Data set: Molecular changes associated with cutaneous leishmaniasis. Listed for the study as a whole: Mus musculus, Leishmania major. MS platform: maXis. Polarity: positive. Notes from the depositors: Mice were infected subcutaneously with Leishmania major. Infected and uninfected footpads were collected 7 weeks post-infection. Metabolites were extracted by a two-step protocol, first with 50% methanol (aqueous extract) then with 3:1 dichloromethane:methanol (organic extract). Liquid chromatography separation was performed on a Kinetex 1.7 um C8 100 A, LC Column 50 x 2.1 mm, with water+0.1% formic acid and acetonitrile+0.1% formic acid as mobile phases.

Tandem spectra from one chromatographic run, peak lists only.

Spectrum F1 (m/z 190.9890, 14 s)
121.9687 (100), 150.9708 (85), 90.9495 (55), 123.9668 (36), 131.9777 (33), 105.9649 (33), 132.9604 (30), 108.9608 (30), 167.9764 (25), 168.9822 (21), 144.9524 (19), 126.9703 (18), 139.0237 (17), 120.9650 (15), 106.9780 (14), 130.9748 (14), 135.0047 (13), 151.9804 (12)

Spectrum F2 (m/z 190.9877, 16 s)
121.9681 (100), 90.9503 (36), 167.9712 (23), 150.9736 (23), 108.9595 (21), 168.9856 (21), 132.9631 (19), 102.9732 (18), 88.9567 (14), 139.0202 (12), 105.9669 (11), 123.9643 (11), 126.9736 (9), 148.9594 (9), 131.0083 (9), 144.9583 (9), 148.9801 (8), 149.9534 (8)

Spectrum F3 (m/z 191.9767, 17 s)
123.9670 (100), 150.9718 (68), 168.9817 (24), 167.9681 (23), 90.9513 (23), 132.9599 (21), 106.9822 (19), 108.9616 (15), 105.9632 (14), 151.9727 (14), 107.9620 (12), 108.9213 (12), 133.9647 (11), 90.9065 (11), 92.9569 (10), 150.0723 (10), 95.0517 (10), 119.0026 (9)

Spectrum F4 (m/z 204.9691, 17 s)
121.9679 (100), 123.9671 (40), 98.9778 (27), 122.9707 (19), 150.9692 (16), 154.9664 (15), 181.9840 (14), 153.0045 (13), 96.9627 (11), 136.9551 (11), 132.9603 (11), 179.0381 (11), 153.9619 (9), 99.0830 (9), 195.0206 (9), 118.9478 (9), 113.9635 (9), 151.9860 (9)

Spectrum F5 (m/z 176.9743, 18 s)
97.0112 (100), 91.0566 (98), 125.9631 (89), 90.9500 (86), 108.9612 (65), 136.9564 (49), 125.0064 (36), 118.9423 (32), 146.9648 (32), 119.0533 (31), 153.9561 (31), 131.9775 (30), 99.0099 (27), 154.9643 (26), 116.9746 (23), 133.9775 (23), 107.9504 (21), 157.9750 (21)

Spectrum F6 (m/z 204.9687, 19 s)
121.9690 (100), 136.9546 (31), 123.9656 (25), 108.9614 (18), 159.9703 (18), 90.9502 (17), 97.0101 (17), 184.9729 (15), 116.9726 (15), 102.9749 (14), 154.9668 (14), 180.9299 (13), 88.9542 (13), 118.9521 (12), 128.9595 (12), 105.9372 (11), 163.0054 (11), 78.9541 (10)

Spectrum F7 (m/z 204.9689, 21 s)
121.9685 (100), 123.9636 (31), 136.9577 (29), 118.9463 (27), 125.0061 (25), 74.9546 (17), 103.9592 (15), 146.9643 (15), 98.9505 (15), 108.9584 (14), 125.9622 (14), 161.0053 (11), 176.9764 (11), 168.9781 (10), 158.9681 (10), 91.9538 (9), 108.9792 (9), 120.9865 (9)

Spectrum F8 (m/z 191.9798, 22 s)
105.9654 (100), 123.9654 (99), 107.9600 (20), 121.9680 (17), 125.9644 (16), 108.9588 (16), 136.9568 (16), 82.9501 (14), 102.9735 (14), 153.0195 (13), 122.9612 (12), 74.9769 (11), 90.9469 (11), 93.0755 (11), 117.8681 (11), 165.9913 (11), 134.9454 (11), 164.9880 (11)

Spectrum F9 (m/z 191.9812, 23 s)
123.9665 (100), 105.9644 (47), 150.9703 (39), 84.9615 (30), 90.9507 (22), 118.9489 (21), 91.0564 (16), 132.9647 (16), 149.9604 (16), 126.9718 (15), 108.9619 (15), 168.9707 (13), 105.0464 (12), 135.9483 (12), 169.9639 (12), 133.9832 (11), 149.0157 (11), 116.9658 (10)

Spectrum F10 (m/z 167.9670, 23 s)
84.9639 (100), 102.9726 (48), 120.9834 (42), 121.0081 (18), 121.9656 (13), 125.9671 (13), 105.9669 (12), 141.9734 (11), 98.9817 (10), 103.0291 (10), 116.9662 (10), 117.0183 (10), 139.9985 (9), 111.0796 (9), 149.0011 (9), 82.9515 (8), 139.0231 (8), 100.9600 (8)

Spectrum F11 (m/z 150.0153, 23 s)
84.9631 (100), 97.0099 (71), 90.9511 (58), 99.0062 (49), 122.0211 (28), 80.9960 (25), 117.0126 (20), 90.9062 (19), 107.9593 (18), 118.0395 (15), 121.9745 (13), 102.9750 (12), 104.0120 (12), 95.0877 (11), 123.0911 (10), 145.0109 (10), 81.0364 (9), 126.9986 (9)

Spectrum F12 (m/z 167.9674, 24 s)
84.9619 (100), 120.9829 (39), 102.9738 (36), 108.9574 (29), 152.0408 (21), 139.0194 (20), 138.9948 (19), 80.9467 (16), 121.9695 (16), 149.9460 (15), 82.9508 (15), 85.9650 (11), 138.0487 (11), 144.9476 (11), 100.9612 (10), 132.9026 (10), 105.9631 (9), 162.0095 (8)

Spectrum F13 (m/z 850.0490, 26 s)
807.9970 (100), 675.9841 (28), 245.9384 (25), 809.0162 (18), 543.9572 (15), 299.9272 (13), 317.9372 (10), 254.9716 (9), 175.9912 (9), 247.9355 (9), 92.0361 (9), 563.9759 (8), 451.9667 (8), 431.9579 (8), 266.9327 (8), 185.9509 (7), 319.9344 (7), 655.9626 (7)

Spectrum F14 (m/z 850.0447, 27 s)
807.9984 (100), 808.9962 (21), 675.9834 (17), 245.9367 (12), 319.9368 (11), 299.9267 (10), 655.9711 (7), 563.9667 (7), 254.9679 (6), 543.9531 (6), 583.9708 (6), 850.0552 (5), 338.9366 (5), 232.9260 (5), 431.9454 (5), 175.9975 (5), 244.9290 (5), 451.9571 (5)

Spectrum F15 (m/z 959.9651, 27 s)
957.9926 (100), 959.9557 (25), 580.5486 (21), 487.9419 (21), 317.9168 (17), 469.9298 (17), 135.9779 (17), 173.0130 (17), 95.0120 (15), 540.0106 (14), 731.9175 (14), 320.9838 (13), 373.9242 (13), 825.9794 (13), 206.9546 (12), 602.4147 (12), 86.9806 (12), 416.9646 (12)

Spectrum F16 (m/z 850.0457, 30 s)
807.9982 (100), 245.9393 (33), 808.9910 (25), 247.9322 (17), 254.9770 (12), 675.9780 (12), 471.9661 (10), 850.0564 (10), 451.9536 (9), 238.9569 (9), 543.9575 (9), 583.9798 (9), 248.9195 (9), 563.9723 (9), 319.9418 (8), 635.9684 (8), 675.9401 (8), 256.9692 (7)

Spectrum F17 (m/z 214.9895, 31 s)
150.9712 (100), 90.9499 (39), 168.9826 (33), 108.9581 (31), 169.9418 (21), 179.0544 (21), 170.9834 (20), 204.9504 (18), 144.0090 (14), 115.9575 (12), 149.9643 (12), 152.9245 (12), 174.9732 (12), 84.9605 (11), 139.0212 (11), 209.9823 (11), 121.0081 (11), 88.9680 (11)

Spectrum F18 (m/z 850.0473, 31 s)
808.0035 (100), 319.9387 (34), 809.0052 (25), 245.9386 (20), 175.9905 (17), 411.9506 (13), 675.9775 (13), 563.9635 (12), 243.9421 (10), 254.9719 (8), 675.9291 (8), 247.9349 (8), 201.9701 (8), 90.0171 (8), 655.9648 (8), 583.9734 (7), 268.9273 (7), 317.9400 (7)

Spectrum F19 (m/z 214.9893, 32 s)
150.9713 (100), 90.9510 (45), 168.9790 (43), 149.9624 (34), 203.9378 (25), 132.9631 (21), 151.1183 (18), 108.9555 (14), 88.9715 (14), 204.9111 (14), 98.0662 (13), 116.0173 (13), 123.0498 (13), 172.9781 (13), 191.9739 (12), 108.9144 (12), 122.9953 (12), 192.9930 (11)

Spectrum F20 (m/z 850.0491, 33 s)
808.0025 (100), 809.0089 (21), 175.9893 (19), 675.9797 (16), 299.9324 (12), 850.0507 (11), 245.9409 (11), 810.0099 (10), 243.9412 (9), 359.9427 (9), 319.9352 (8), 583.9669 (8), 246.9290 (8), 264.9320 (8), 361.9343 (6), 523.9561 (6), 185.9531 (6), 212.9176 (6)

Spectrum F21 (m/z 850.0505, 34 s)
808.0000 (100), 809.0025 (33), 245.9384 (31), 675.9798 (17), 299.9291 (14), 91.0011 (12), 543.9632 (12), 246.9227 (11), 431.9483 (11), 563.9756 (10), 451.9629 (10), 850.0480 (9), 297.9358 (9), 696.0121 (8), 212.9197 (8), 266.9306 (7), 95.0101 (7), 324.9324 (7)

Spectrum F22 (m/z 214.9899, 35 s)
150.9728 (100), 84.9629 (38), 102.9738 (34), 132.9599 (33), 90.9533 (25), 108.9603 (19), 204.9379 (15), 190.1444 (14), 176.9791 (14), 152.9768 (13), 141.0874 (12), 135.9655 (12), 144.9872 (12), 144.0031 (11), 132.9034 (11), 88.9710 (9), 172.9820 (9), 185.9052 (8)

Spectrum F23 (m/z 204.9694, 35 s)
121.9695 (100), 158.9735 (29), 123.9652 (27), 125.9614 (24), 74.9566 (23), 108.9603 (21), 118.9483 (15), 142.9928 (15), 181.9534 (14), 132.9596 (13), 100.9753 (12), 181.9812 (11), 74.9796 (11), 136.9536 (11), 116.9550 (10), 121.9342 (9), 143.9484 (9), 151.9679 (9)

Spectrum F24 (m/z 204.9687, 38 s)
121.9687 (100), 123.9670 (31), 135.0003 (30), 136.9556 (24), 163.9442 (20), 116.9889 (19), 108.9596 (18), 110.9403 (16), 120.9591 (15), 139.0212 (15), 153.9730 (14), 136.9811 (13), 150.9721 (13), 84.9603 (13), 91.9591 (12), 167.9688 (12), 90.9484 (11), 133.9986 (11)

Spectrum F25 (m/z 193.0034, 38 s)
123.9651 (100), 135.0488 (62), 150.9710 (49), 108.9622 (45), 128.9401 (34), 107.0499 (32), 107.9645 (28), 151.9809 (27), 164.9869 (27), 90.9521 (21), 168.9834 (19), 105.0743 (19), 132.9363 (19), 132.9616 (15), 138.9935 (15), 95.0480 (15), 174.9823 (14), 116.9489 (13)

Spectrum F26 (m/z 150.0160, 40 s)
99.0073 (100), 84.9625 (88), 122.0228 (59), 102.9720 (55), 97.0099 (50), 90.9056 (38), 108.9596 (32), 104.0099 (29), 121.9670 (26), 139.0185 (24), 105.0065 (23), 150.0168 (23), 79.0038 (21), 121.0306 (19), 117.0170 (18), 125.9632 (18), 76.0233 (17), 131.9763 (17)

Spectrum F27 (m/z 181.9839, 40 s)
131.9759 (100), 97.9711 (94), 113.9669 (62), 108.9600 (51), 136.9530 (44), 90.9511 (41), 159.9740 (30), 115.9830 (22), 118.9436 (21), 116.9897 (18), 154.9642 (18), 141.9585 (16), 156.9974 (15), 99.9383 (15), 95.9736 (13), 125.9580 (11), 153.0126 (11), 163.9436 (11)

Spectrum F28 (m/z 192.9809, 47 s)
123.9665 (100), 135.0463 (40), 107.9620 (18), 167.0562 (15), 182.9797 (12), 90.9488 (12), 125.9736 (12), 148.0221 (12), 154.9693 (11), 157.9780 (11), 74.9552 (11), 118.0767 (11), 164.9900 (11), 151.9625 (10), 150.9748 (10), 116.9617 (10), 176.1119 (9), 109.9587 (8)

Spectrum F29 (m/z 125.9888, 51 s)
84.9621 (100), 102.9728 (24), 120.9816 (7), 97.9943 (6)

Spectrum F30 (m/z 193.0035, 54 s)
123.9677 (100), 150.9718 (35), 107.0507 (34), 123.9489 (30), 135.0481 (28), 154.9697 (26), 107.9609 (24), 90.9513 (23), 118.9527 (21), 136.9590 (21), 84.9607 (19), 128.9621 (17), 94.0662 (15), 142.0455 (15), 95.9758 (14), 133.9687 (14), 146.9765 (14), 152.9671 (13)
